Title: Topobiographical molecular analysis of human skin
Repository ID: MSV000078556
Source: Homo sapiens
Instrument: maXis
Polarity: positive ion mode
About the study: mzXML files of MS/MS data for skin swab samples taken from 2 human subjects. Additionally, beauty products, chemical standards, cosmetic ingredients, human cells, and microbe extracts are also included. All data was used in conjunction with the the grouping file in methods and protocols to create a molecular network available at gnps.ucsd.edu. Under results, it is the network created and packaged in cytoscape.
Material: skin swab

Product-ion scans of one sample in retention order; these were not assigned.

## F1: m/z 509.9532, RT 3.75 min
MZ                        relative abundance [%]
===================================================
102.0658                  15
133.0839                  33
144.0760                  15
166.0889                  14
177.1130                  25
199.1252                  20
210.1148                  19
221.1359                  14
254.1390                  25
265.1640                  15
295.6889                  15
353.2113                  15
497.3104                  21
502.9813                  40
503.3173                  27
503.6529                  14
503.9484                  41
504.2984                  100
504.9672                  48
505.9534                  34
506.2855                  23
508.3254                  41

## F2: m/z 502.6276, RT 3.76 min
MZ                        relative abundance [%]
===================================================
124.0792                  25
133.0836                  100
148.0433                  19
160.9871                  20
166.0850                  22
177.1100                  53
178.1153                  19
199.1241                  35
221.1349                  54
233.0716                  20
243.1504                  38
254.1353                  27
265.1616                  62
276.1557                  32
287.1590                  22
309.1854                  27
393.2107                  23
496.9738                  71
497.3065                  40
498.9560                  29
499.2899                  23
500.2985                  26

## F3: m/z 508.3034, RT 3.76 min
MZ                        relative abundance [%]
===================================================
102.0667                  19
131.0682                  16
133.0846                  100
177.1107                  63
188.0988                  15
199.1214                  64
219.1178                  21
221.1363                  96
232.1248                  15
243.1492                  51
265.1621                  51
276.1542                  18
298.1638                  17
309.6913                  23
353.2131                  16
497.3030                  33
502.9829                  64
503.3103                  15
504.3017                  50
504.9720                  41
505.3058                  16
505.9662                  37

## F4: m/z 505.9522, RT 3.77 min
MZ                        relative abundance [%]
===================================================
102.0663                  15
124.0789                  6
133.0838                  70
146.0912                  8
155.0968                  27
177.1107                  100
178.1118                  6
190.1191                  7
199.1231                  62
219.1204                  6
221.1363                  91
233.0763                  6
243.1500                  71
244.1519                  6
265.1616                  47
279.8369                  7
287.1747                  21
309.1884                  20
327.1956                  7
496.9772                  8
502.9789                  8
504.3145                  6

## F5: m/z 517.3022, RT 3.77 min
MZ                        relative abundance [%]
===================================================
124.0778                  19
133.0843                  100
146.0916                  15
155.0964                  13
166.0881                  21
177.1106                  50
210.1126                  18
221.1371                  38
232.1277                  19
243.1482                  16
254.1398                  19
265.1592                  15
276.1542                  17
295.6896                  16
317.7052                  14
336.8623                  13
350.2249                  15
437.2310                  13
508.9583                  14
511.9797                  24
513.2997                  30
513.9671                  17

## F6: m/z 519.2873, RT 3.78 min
MZ                        relative abundance [%]
===================================================
102.0653                  12
124.0800                  20
133.0843                  60
177.1105                  45
199.1245                  25
221.1358                  36
230.1492                  14
243.1484                  25
265.1628                  29
276.1542                  14
295.6867                  17
298.1643                  13
511.6528                  33
511.9836                  23
512.3160                  24
513.3007                  28
513.6271                  21
513.9633                  19
516.2847                  15
516.6174                  26
517.3241                  100
517.6583                  75

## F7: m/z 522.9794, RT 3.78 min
MZ                        relative abundance [%]
===================================================
124.0777                  11
133.0840                  54
144.0764                  20
177.1123                  18
232.1289                  13
265.1587                  14
309.1850                  12
365.1291                  24
437.2373                  13
512.3105                  15
513.6218                  11
517.3221                  100
517.6583                  58
517.9952                  40
518.3230                  16
518.6179                  13
518.9760                  58
519.3081                  52
519.9810                  16
520.6281                  59
520.9579                  20
521.2916                  12

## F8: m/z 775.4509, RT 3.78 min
MZ                        relative abundance [%]
===================================================
91.0519                   26
102.0699                  25
133.0820                  100
143.0745                  25
144.0739                  47
155.1030                  26
166.0902                  31
177.1090                  59
183.1098                  39
188.1009                  47
199.1272                  28
212.1347                  30
221.1401                  51
289.2001                  25
343.1913                  33
365.1316                  41
428.7680                  34
432.2620                  27
576.7292                  29
759.8359                  26
767.9711                  35
769.9367                  39

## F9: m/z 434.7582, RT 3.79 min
MZ                        relative abundance [%]
===================================================
129.0887                  49
133.0840                  98
155.0969                  33
175.0946                  29
177.1104                  45
188.0986                  34
199.1204                  100
208.1147                  32
221.1355                  62
230.1239                  30
230.1470                  30
232.1274                  33
233.0817                  28
243.1478                  55
265.1615                  49
269.1328                  28
272.1779                  28
309.1932                  44
353.2181                  30
426.2593                  64
433.2071                  32
433.2491                  41

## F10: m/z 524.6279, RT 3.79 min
MZ                        relative abundance [%]
===================================================
102.0652                  20
124.0779                  22
133.0834                  87
134.0868                  21
147.0442                  23
177.1107                  73
178.1109                  17
199.1234                  67
221.1347                  100
243.1505                  61
265.1610                  56
266.1643                  18
287.1763                  18
295.6869                  15
309.1899                  38
353.2130                  15
365.1332                  60
517.6531                  16
519.3124                  14
520.6478                  30
520.9868                  21
522.9931                  19

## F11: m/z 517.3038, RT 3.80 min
MZ                        relative abundance [%]
===================================================
102.0657                  13
117.0900                  12
124.0794                  13
133.0842                  54
147.0441                  20
155.0960                  41
164.1015                  11
177.1101                  83
190.1180                  17
195.1233                  14
199.1231                  100
221.1368                  94
243.1491                  72
265.1612                  38
287.1747                  29
309.1881                  20
318.1930                  14
320.6752                  14
331.1674                  12
371.2259                  11
415.2534                  13
511.9787                  12

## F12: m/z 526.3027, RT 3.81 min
MZ                        relative abundance [%]
===================================================
102.0645                  17
133.0830                  69
155.0945                  16
177.1106                  75
199.1242                  38
210.1127                  18
221.1372                  100
232.1286                  25
243.1504                  30
254.1386                  19
265.1629                  56
287.1741                  27
300.1913                  18
301.8381                  20
314.8629                  22
353.2182                  17
365.1349                  70
366.1357                  23
397.2364                  17
520.9807                  22
521.3170                  35
524.3084                  20

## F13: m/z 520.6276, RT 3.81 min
MZ                        relative abundance [%]
===================================================
102.0655                  33
117.0878                  13
124.0793                  13
133.0839                  66
155.0999                  34
164.1091                  14
177.1096                  84
178.1097                  17
199.1231                  84
221.1371                  100
222.1406                  16
243.1491                  65
265.1637                  51
287.1733                  20
309.1852                  18
321.1081                  15
331.2014                  18
337.1028                  21
353.2188                  14
498.4925                  21
510.8012                  12
518.9778                  13

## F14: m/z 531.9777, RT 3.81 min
MZ                        relative abundance [%]
===================================================
102.0647                  25
124.0770                  12
133.0841                  90
134.0888                  11
155.0981                  28
177.1098                  55
199.1234                  100
219.1170                  14
221.1341                  81
225.0878                  13
243.1497                  62
262.1225                  12
265.1626                  40
287.1755                  33
309.1831                  15
337.1003                  21
353.2148                  28
526.3126                  18
526.6633                  12
528.3057                  23
528.9534                  13
530.3205                  17

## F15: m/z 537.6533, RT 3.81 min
MZ                        relative abundance [%]
===================================================
102.0674                  18
124.0784                  21
133.0837                  71
134.0854                  12
155.0957                  41
177.1094                  75
190.1171                  12
199.1236                  72
221.1361                  100
243.1490                  59
244.1505                  18
265.1625                  65
279.8349                  14
287.1745                  32
309.1892                  23
314.8665                  15
353.2138                  14
397.2397                  28
532.6672                  18
535.3210                  34
535.6592                  25
535.9909                  19

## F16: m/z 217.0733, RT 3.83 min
MZ                        relative abundance [%]
===================================================
115.0520                  39
125.0932                  46
129.0690                  48
135.1147                  43
145.0636                  54
174.0585                  41
174.1162                  50
183.1005                  50
197.0064                  43
201.1080                  100

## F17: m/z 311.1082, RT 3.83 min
MZ                        relative abundance [%]
===================================================
105.0318                  18
160.9883                  15
178.9991                  19
197.0108                  11
214.0721                  11
215.0212                  8
223.0788                  100
224.0802                  5
232.0838                  19
251.0557                  6
269.0677                  7

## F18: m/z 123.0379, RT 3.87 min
MZ                        relative abundance [%]
===================================================
105.0327                  100
106.0343                  17

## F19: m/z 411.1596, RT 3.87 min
MZ                        relative abundance [%]
===================================================
105.0323                  3
160.9884                  5
178.9997                  4
214.0738                  4
217.0813                  100
218.0850                  10
223.0781                  26
224.0813                  3
232.0847                  5
305.0584                  3
311.1205                  11
312.1246                  3

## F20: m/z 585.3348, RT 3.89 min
MZ                        relative abundance [%]
===================================================
102.0652                  15
133.0842                  100
177.1106                  62
199.1212                  35
219.1175                  19
221.1379                  39
243.1491                  61
252.1598                  15
256.1656                  20
265.1619                  24
270.8341                  17
276.1615                  17
287.1733                  34
295.6821                  20
309.1880                  30
315.2037                  18
358.8953                  15
577.6733                  21
579.3431                  39
579.6848                  16
580.7036                  16
583.3608                  30

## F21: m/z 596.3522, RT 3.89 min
MZ                        relative abundance [%]
===================================================
102.0663                  36
124.0779                  23
133.0843                  100
155.0977                  24
177.1102                  39
199.1239                  56
221.1361                  55
243.1498                  63
265.1609                  40
287.1751                  22
309.1862                  19
353.2081                  15
459.2745                  12
494.3077                  13
585.0222                  14
591.0358                  31
591.3632                  14
592.3586                  15
592.6929                  31
594.0242                  59
594.3576                  51
594.6926                  40

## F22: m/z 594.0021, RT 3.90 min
MZ                        relative abundance [%]
===================================================
102.0658                  24
124.0806                  38
133.0850                  67
147.0463                  19
155.0974                  19
177.1094                  64
191.0722                  13
199.1236                  52
221.1355                  100
222.1397                  26
239.1438                  14
243.1502                  63
265.1628                  86
287.1751                  26
309.1864                  24
331.2016                  23
353.2134                  25
365.1369                  23
441.2656                  17
591.3476                  19
591.9772                  15
592.3575                  17

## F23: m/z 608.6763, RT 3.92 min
MZ                        relative abundance [%]
===================================================
102.0670                  18
113.0572                  19
124.0801                  16
133.0841                  84
155.0964                  36
177.1095                  100
199.1215                  60
212.1333                  14
221.1367                  88
243.1494                  72
265.1639                  87
287.1756                  39
309.1873                  43
309.6886                  16
337.1028                  47
353.2159                  34
406.2451                  20
529.3143                  14
605.3771                  14
605.7103                  33
606.0375                  15
607.0255                  24

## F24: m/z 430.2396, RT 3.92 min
MZ                        relative abundance [%]
===================================================
107.0478                  45
135.0783                  42
177.0894                  100
181.0655                  20
191.1042                  48
197.0075                  31
201.0284                  20
217.1679                  20
236.0835                  40
252.1163                  35
258.0330                  22
269.0434                  26
284.1039                  20
287.0464                  29
291.1712                  21
293.2151                  28
335.0961                  29
341.0981                  20
358.2016                  28
413.1505                  37
415.2455                  28
427.2571                  21

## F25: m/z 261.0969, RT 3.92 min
MZ                        relative abundance [%]
===================================================
99.0752                   51
106.0815                  54
107.0852                  49
128.0569                  49
141.0673                  49
141.0886                  59
143.0876                  100
167.1026                  51
169.0718                  56
173.0868                  54
190.0480                  62
217.0785                  56
218.0786                  54
223.0939                  56
227.1657                  49
245.1457                  54
246.1210                  49

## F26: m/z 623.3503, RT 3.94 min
MZ                        relative abundance [%]
===================================================
102.0665                  26
124.0792                  41
133.0840                  72
146.0919                  14
155.0970                  15
177.1103                  80
199.1250                  34
221.1358                  100
243.1478                  95
257.0246                  13
265.1631                  67
275.0371                  15
287.1768                  35
309.1888                  43
309.6873                  18
331.7014                  19
353.2146                  20
441.2644                  16
485.2903                  14
620.3845                  22
620.7209                  19
621.7040                  32

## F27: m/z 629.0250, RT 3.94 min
MZ                        relative abundance [%]
===================================================
102.0666                  41
124.0785                  46
131.0692                  17
133.0840                  100
155.0981                  22
177.1107                  49
188.1004                  18
199.1214                  18
210.1138                  21
221.1381                  44
243.1537                  26
265.1607                  42
275.0371                  20
295.6873                  23
309.1891                  25
437.2382                  21
623.7079                  24
624.0446                  22
625.7288                  23
626.0597                  36
627.2060                  38
627.3816                  64

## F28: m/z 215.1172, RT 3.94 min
MZ                        relative abundance [%]
===================================================
99.0449                   5
101.0584                  52
102.0588                  5
105.0320                  10
105.0704                  5
111.0427                  86
129.0522                  100
130.0540                  7
137.0969                  6
147.0619                  13
151.0664                  5
151.1081                  10
155.1055                  5
165.9890                  6
169.1193                  14
179.1048                  16
183.0936                  8
195.0246                  5
197.1153                  31
198.1187                  14
201.1158                  5
213.2045                  5

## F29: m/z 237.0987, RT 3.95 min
MZ                        relative abundance [%]
===================================================
105.0324                  32
106.0364                  10
123.0448                  5
133.1025                  5
144.0726                  5
147.0332                  10
149.0646                  6
160.9882                  9
163.0730                  100
165.9915                  6
166.0530                  5
178.9989                  13
187.0504                  6
189.0516                  5
196.0545                  5
197.0123                  11
218.1064                  5
219.1454                  19
220.1312                  11
223.0761                  12
224.9476                  6
233.0400                  5

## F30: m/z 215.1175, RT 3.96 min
MZ                        relative abundance [%]
===================================================
101.0581                  66
102.0618                  10
105.0310                  14
106.0343                  8
111.0427                  78
123.0426                  10
128.0608                  15
129.0527                  100
130.0559                  17
143.0834                  17
144.0966                  6
147.0617                  17
149.0911                  6
151.1080                  8
155.0559                  5
169.1200                  7
171.0812                  6
171.1150                  6
179.1021                  10
191.1651                  6
197.1163                  19
205.1108                  6

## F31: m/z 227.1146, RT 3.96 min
MZ                        relative abundance [%]
===================================================
95.0502                   33
101.0580                  37
105.0321                  59
106.0364                  31
109.1047                  40
123.0757                  41
129.0284                  33
133.0841                  30
139.0743                  31
140.0561                  34
141.0413                  37
149.0558                  100
161.0973                  34
167.1487                  36
173.0161                  30
187.9706                  33
191.0387                  36
193.1604                  34
210.1095                  36
211.0674                  31
211.1599                  34
219.1206                  39

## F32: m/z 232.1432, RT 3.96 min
MZ                        relative abundance [%]
===================================================
101.0587                  15
105.0304                  13
111.0415                  14
127.1473                  6
129.0526                  59
130.0545                  7
142.0750                  7
147.0630                  17
156.0552                  7
160.9870                  8
167.0742                  6
192.9975                  6
197.0008                  12
197.1145                  12
198.1229                  6
205.0567                  6
215.0195                  6
215.1253                  100
215.1685                  6
216.1291                  11
221.0245                  6
223.0772                  16

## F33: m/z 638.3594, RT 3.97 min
MZ                        relative abundance [%]
===================================================
102.0657                  9
117.0886                  9
124.0777                  11
133.0844                  19
177.1093                  11
199.1236                  13
221.1348                  22
243.1472                  25
252.1553                  9
265.1613                  9
283.1808                  6
285.1091                  7
309.1852                  25
321.2093                  6
337.1055                  11
353.2070                  12
365.1334                  100
366.1375                  15
367.1323                  7
441.2763                  6
635.3616                  17
635.7007                  10

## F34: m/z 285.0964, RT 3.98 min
MZ                        relative abundance [%]
===================================================
101.0560                  37
103.0737                  49
105.0316                  100
106.0344                  45
107.0914                  37
116.9946                  39
151.0762                  37
152.0773                  41
154.0722                  37
163.0716                  41
163.1531                  39
171.0604                  37
174.1556                  45
187.1076                  43
202.1095                  47
209.1137                  39
215.0198                  41
221.1536                  41
229.0183                  45
245.1394                  43
277.0803                  47
283.1293                  39

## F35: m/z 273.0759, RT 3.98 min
MZ                        relative abundance [%]
===================================================
101.0574                  5
107.0453                  4
115.0515                  4
117.0691                  5
175.0130                  23
187.0133                  26
193.0256                  6
197.0360                  3
215.0455                  100
216.0477                  13

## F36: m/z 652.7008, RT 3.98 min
MZ                        relative abundance [%]
===================================================
102.0669                  22
103.0379                  12
133.0847                  27
155.0950                  11
177.1089                  17
199.1252                  15
221.1382                  21
261.1092                  14
265.1610                  21
287.1785                  18
309.1862                  14
309.6913                  10
313.1560                  11
323.1829                  10
337.1018                  100
338.1082                  27
365.1354                  10
371.2260                  13
405.2349                  8
463.7764                  8
650.0726                  11
650.3636                  24

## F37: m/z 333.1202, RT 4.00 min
MZ                        relative abundance [%]
===================================================
105.0327                  19
149.0578                  44
150.0593                  5
160.9891                  6
178.9985                  7
191.0582                  5
197.0093                  8
209.0662                  4
215.0191                  7
236.0867                  100
237.0906                  9
245.0898                  43
246.0918                  4
257.1044                  3
277.0744                  4
295.0826                  10
311.1226                  3
315.1220                  7

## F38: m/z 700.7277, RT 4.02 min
MZ                        relative abundance [%]
===================================================
102.0648                  28
124.0796                  26
133.0839                  100
144.0767                  26
146.0926                  12
155.0969                  13
177.1122                  39
188.0999                  20
190.1193                  13
221.1351                  18
265.1613                  18
393.2074                  13
419.2522                  13
457.1687                  14
695.0862                  16
695.4002                  17
696.7444                  21
697.0824                  65
697.4180                  30
697.7511                  33
698.0875                  15
699.1057                  86

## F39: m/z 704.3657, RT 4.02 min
MZ                        relative abundance [%]
===================================================
115.0742                  12
124.0798                  11
133.0840                  54
144.0773                  11
155.0965                  9
163.0746                  11
177.1115                  44
195.1273                  9
265.1613                  9
295.6938                  9
317.6983                  9
343.1524                  14
365.1334                  100
366.1393                  28
700.7545                  18
701.0909                  24
701.4202                  33
701.7573                  11
702.0425                  9
702.0880                  9
702.4233                  88
702.7568                  90

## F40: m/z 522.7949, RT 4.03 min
MZ                        relative abundance [%]
===================================================
102.0664                  20
124.0788                  53
133.0844                  96
146.0920                  28
155.0998                  19
168.1089                  28
177.1110                  74
190.1142                  37
199.1224                  32
221.1352                  100
222.1417                  18
235.8100                  24
243.1506                  39
261.1045                  28
265.1599                  76
279.8333                  19
285.8436                  18
287.1769                  22
309.1885                  26
455.1851                  19
503.3055                  18
520.3267                  20

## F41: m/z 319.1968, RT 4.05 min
MZ                        relative abundance [%]
===================================================
101.0584                  23
111.0428                  11
129.0527                  41
147.0636                  13
179.1057                  4
197.1156                  13
198.1154                  6
201.1092                  25
215.1255                  100
216.1293                  8
301.1611                  8
301.1985                  66
302.2014                  18

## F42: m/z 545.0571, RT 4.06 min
MZ                        relative abundance [%]
===================================================
102.0654                  20
124.0787                  18
133.0834                  73
155.0970                  42
164.1045                  13
168.1028                  18
177.1103                  81
190.1191                  27
199.1234                  52
221.1360                  100
243.1479                  55
265.1622                  60
270.8380                  12
279.8360                  26
285.8433                  17
287.1771                  38
294.8477                  13
300.8537                  18
309.1868                  42
323.8628                  13
329.8667                  13
358.8835                  13

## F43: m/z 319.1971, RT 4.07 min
MZ                        relative abundance [%]
===================================================
81.0312                   5
101.0579                  35
105.0316                  6
111.0429                  28
129.0524                  61
130.0578                  5
147.0634                  28
155.0568                  7
159.0849                  5
179.1049                  9
183.0998                  8
195.0523                  5
197.1173                  13
198.1203                  8
201.1109                  22
215.1256                  100
216.1298                  17
297.0577                  6
301.1596                  7
301.1985                  85
302.2057                  13
303.2204                  8

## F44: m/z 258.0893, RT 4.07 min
MZ                        relative abundance [%]
===================================================
105.0320                  26
106.0344                  4
117.0893                  14
160.9896                  4
163.0739                  100
164.0771                  9
178.9986                  3
197.0827                  3
236.0868                  3
239.1261                  59
240.1297                  23
245.0900                  3

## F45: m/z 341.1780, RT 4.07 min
MZ                        relative abundance [%]
===================================================
101.0560                  3
105.0322                  31
106.0358                  3
163.0733                  100
164.0750                  15
177.0919                  5
184.0660                  3
199.0432                  3
202.0812                  3
208.0599                  3
214.1228                  3
223.0730                  3
236.0853                  3
245.0967                  6
253.0116                  4
254.0834                  5
257.0884                  3
267.0313                  4
269.0688                  5
311.0563                  7
339.1156                  4
339.1716                  3

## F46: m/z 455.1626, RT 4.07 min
MZ                        relative abundance [%]
===================================================
102.0671                  7
105.0313                  5
124.0805                  9
133.0845                  15
177.1091                  5
190.1001                  3
225.0461                  3
258.0987                  4
261.1079                  100
262.1082                  8
453.2037                  7

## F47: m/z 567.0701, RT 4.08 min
MZ                        relative abundance [%]
===================================================
102.0662                  16
117.0892                  14
124.0796                  17
133.0839                  100
146.0912                  22
155.0978                  24
168.1046                  26
177.1103                  88
190.1159                  13
199.1236                  60
212.1300                  19
221.1359                  96
243.1499                  65
250.8201                  10
265.1624                  78
279.8368                  14
287.1736                  22
294.8468                  9
300.1888                  13
309.1866                  53
315.1936                  10
353.2133                  16

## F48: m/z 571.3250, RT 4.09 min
MZ                        relative abundance [%]
===================================================
102.0662                  34
133.0839                  100
137.0331                  21
155.0964                  49
177.1105                  87
199.1234                  29
201.1097                  47
221.1351                  83
243.1491                  78
261.1081                  36
265.1632                  77
273.1694                  22
287.1732                  35
309.1884                  42
314.8557                  28
331.1917                  24
337.1020                  58
537.2429                  30
555.2573                  46
556.2573                  22
568.3449                  21
568.8611                  28

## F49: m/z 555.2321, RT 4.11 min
MZ                        relative abundance [%]
===================================================
101.0576                  28
111.0414                  50
133.0826                  19
135.0408                  10
177.1109                  10
195.0718                  11
199.1228                  20
201.1074                  32
227.0608                  11
261.1047                  14
273.1647                  33
337.1378                  28
365.1325                  40
401.2151                  36
402.2142                  22
465.1857                  25
473.2709                  100
474.2725                  43
475.2743                  13
537.2423                  89
538.2485                  21
539.2552                  13

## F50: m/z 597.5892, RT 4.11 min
MZ                        relative abundance [%]
===================================================
102.0652                  30
117.0904                  14
124.0787                  25
131.0688                  12
133.0836                  88
144.0784                  12
155.0966                  20
177.1095                  74
199.1228                  58
221.1357                  100
234.1405                  14
243.1489                  61
265.1617                  61
287.1747                  26
309.1861                  29
323.8643                  13
353.2142                  13
569.3217                  13
591.3591                  15
594.3445                  11
594.5959                  15
595.1246                  16

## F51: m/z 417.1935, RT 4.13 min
MZ                        relative abundance [%]
===================================================
99.0416                   7
105.0312                  9
111.0405                  6
127.0394                  6
129.0546                  6
145.0467                  13
199.0949                  100
200.0978                  21
201.1107                  35
217.0850                  11
217.1066                  28
222.0963                  11
223.0920                  15
224.0987                  6
226.0882                  8
273.1696                  7
309.1307                  11
345.1505                  12
399.2000                  20
400.1990                  7
401.2130                  10
417.1966                  8

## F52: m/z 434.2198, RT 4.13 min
MZ                        relative abundance [%]
===================================================
99.0428                   8
102.0642                  9
105.0313                  9
111.0428                  10
127.0414                  12
145.0475                  10
181.1003                  9
199.0943                  100
200.0979                  20
201.1096                  47
202.1129                  10
217.1033                  46
305.0555                  9
309.1307                  19
327.1412                  25
328.1434                  12
345.1504                  30
346.1570                  11
399.1972                  48
400.2014                  12
413.1501                  16
417.2085                  33

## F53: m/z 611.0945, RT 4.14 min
MZ                        relative abundance [%]
===================================================
102.0657                  19
117.0903                  15
124.0790                  40
133.0835                  73
155.0970                  18
177.1109                  100
199.1231                  57
221.1360                  100
222.1362                  14
243.1486                  67
265.1615                  65
287.1768                  35
309.1866                  34
344.2151                  13
353.2140                  21
397.2397                  14
459.2745                  13
591.3597                  12
608.3794                  14
608.6270                  12
609.1170                  11
609.3604                  15

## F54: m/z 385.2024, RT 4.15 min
MZ                        relative abundance [%]
===================================================
105.0343                  22
113.1009                  10
134.0907                  10
163.0712                  11
179.0008                  15
195.0996                  10
197.0077                  10
223.0789                  10
229.0707                  11
234.1161                  11
261.0684                  10
277.2144                  14
288.0992                  100
289.1003                  15
291.1169                  11
295.2266                  16
296.1180                  11
297.1025                  25
351.2540                  13
369.2585                  10
373.0871                  18
377.1552                  10

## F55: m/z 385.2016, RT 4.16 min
MZ                        relative abundance [%]
===================================================
99.0402                   17
106.0447                  20
161.0002                  20
162.0855                  16
179.0021                  16
185.1131                  22
193.1148                  20
200.0598                  18
200.0852                  19
211.0675                  17
221.1619                  16
236.0857                  28
261.0790                  19
288.0972                  100
288.1393                  17
293.2102                  22
297.0989                  45
297.1828                  18
323.1793                  17
374.1020                  22
375.7664                  17
383.1440                  20

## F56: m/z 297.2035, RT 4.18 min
MZ                        relative abundance [%]
===================================================
105.0322                  3
109.0989                  3
161.0945                  3
177.0882                  6
178.1227                  4
195.1477                  96
196.1501                  11
213.1573                  6
257.2448                  6
275.2541                  3
279.2045                  100
280.2077                  20

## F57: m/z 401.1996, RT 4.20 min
MZ                        relative abundance [%]
===================================================
101.0577                  11
111.0421                  22
129.0543                  7
163.0735                  3
183.0985                  11
201.1104                  100
202.1130                  12
229.0883                  4
255.1579                  19
256.1628                  6
273.1683                  12
274.1701                  3

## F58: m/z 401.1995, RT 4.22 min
MZ                        relative abundance [%]
===================================================
101.0575                  7
111.0421                  14
119.0834                  5
123.0758                  5
129.0526                  11
133.1003                  5
149.0589                  5
163.0734                  7
177.1120                  5
183.1012                  13
201.1102                  100
202.1116                  9
205.1351                  5
229.0846                  5
255.1557                  19
256.1587                  7
273.1674                  25
274.1726                  5
303.1385                  5
306.1331                  9
349.2360                  6
380.1759                  6

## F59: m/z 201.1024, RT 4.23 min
MZ                        relative abundance [%]
===================================================
101.0565                  11
102.0599                  12
105.0724                  11
111.0423                  70
112.0436                  28
125.0955                  22
129.0526                  100
130.0575                  25
131.0508                  15
137.1049                  11
144.9881                  12
147.0591                  12
154.0846                  17
156.1373                  11
179.0009                  12
181.0789                  12
183.1018                  22
183.1428                  13
197.0065                  12

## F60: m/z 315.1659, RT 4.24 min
MZ                        relative abundance [%]
===================================================
105.0324                  39
106.0350                  4
115.0750                  11
136.1173                  4
149.0577                  100
150.0598                  9
177.0894                  14
178.0916                  5
179.0008                  4
191.0798                  10
192.0817                  7
205.9746                  4
216.1028                  4
217.0332                  4
217.0830                  4
223.0761                  4
225.0909                  4
228.0746                  5
239.0640                  4
269.0708                  4
287.1481                  4
313.1592                  8

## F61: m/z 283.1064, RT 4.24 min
MZ                        relative abundance [%]
===================================================
97.0631                   22
98.9723                   24
101.0560                  24
105.0325                  44
109.0653                  23
153.0523                  28
185.0116                  23
186.0667                  25
195.0740                  100
195.1663                  40
203.0245                  38
211.0182                  29
212.1521                  23
213.1900                  23
245.1083                  27
245.1301                  23
245.1519                  24
247.2421                  26
254.0881                  23
265.1349                  23
267.1566                  32
281.1383                  35

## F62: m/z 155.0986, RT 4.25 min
MZ                        relative abundance [%]
===================================================
93.0681                   6
95.0444                   7
95.0851                   7
97.9898                   8
105.0311                  15
109.0995                  100
110.1016                  7
113.0586                  6
113.0924                  7
115.0032                  6
119.0879                  6
129.0189                  13
129.0736                  6
130.0285                  7
137.0941                  22
138.0998                  14
147.0305                  7

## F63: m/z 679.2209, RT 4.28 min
MZ                        relative abundance [%]
===================================================
166.0864                  4
194.1261                  5
221.1326                  7
243.1451                  8
260.8350                  4
287.1818                  4
309.1832                  7
311.1963                  6
329.6881                  5
334.3832                  5
337.1016                  83
338.1065                  21
339.1005                  8
365.1348                  100
366.1380                  36
367.1397                  5
385.2446                  4
402.1352                  4
450.7464                  4
487.2597                  5
516.7183                  5
583.7162                  5
